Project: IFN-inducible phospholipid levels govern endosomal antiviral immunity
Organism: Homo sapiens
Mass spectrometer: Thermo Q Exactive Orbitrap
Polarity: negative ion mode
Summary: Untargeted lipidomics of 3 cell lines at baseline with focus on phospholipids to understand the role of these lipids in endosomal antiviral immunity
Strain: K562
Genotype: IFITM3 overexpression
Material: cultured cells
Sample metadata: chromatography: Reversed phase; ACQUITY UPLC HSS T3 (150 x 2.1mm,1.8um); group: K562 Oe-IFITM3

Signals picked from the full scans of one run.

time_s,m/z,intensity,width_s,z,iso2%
715,264.937,1.3e4,150,-,-
715,701.347,1.2e4,78,-,-
715,465.327,1.1e4,58,-,-
715,683.317,9.0e3,20,-,-
717,619.465,1.5e4,224,-,-
717,643.380,1.3e4,164,-,-
717,680.408,1.3e4,175,-,-
717,535.388,1.2e4,100,-,-
717,751.507,1.0e4,28,-,-
717,420.325,1.0e4,25,-,-
717,874.711,8.0e3,17,-,-
718,236.097,1.4e4,248,-,-
718,311.151,1.2e4,265,-,-
718,1014.681,1.0e4,22,-,-
718,465.129,9.7e3,38,-,-
719,474.340,9.2e3,10,-,-
719,254.222,7.8e3,13,-,-
721,745.554,2.0e4,21,1,-
721,757.409,1.3e4,169,-,-
721,342.201,1.2e4,261,-,-
721,432.219,9.8e3,32,-,-
721,674.399,9.0e3,52,-,-
721,324.156,8.8e3,199,-,-
722,283.139,1.7e4,175,-,-
722,638.422,1.7e4,213,-,-
722,625.471,1.3e4,22,-,-
722,279.165,1.2e4,159,-,-
722,645.534,1.2e4,110,-,-
722,248.081,1.1e4,25,-,-
722,798.602,1.1e4,40,-,-
722,808.631,9.1e3,29,-,-
723,708.531,3.1e4,135,-,-
723,249.893,1.7e4,71,-,-
723,1105.971,1.5e4,47,-,-
723,778.394,1.4e4,97,-,-
723,824.550,1.3e4,22,-,-
723,307.079,1.1e4,33,-,-
723,197.155,9.2e3,75,-,-
723,759.570,8.6e3,15,-,-
725,642.381,3.0e4,173,-,-
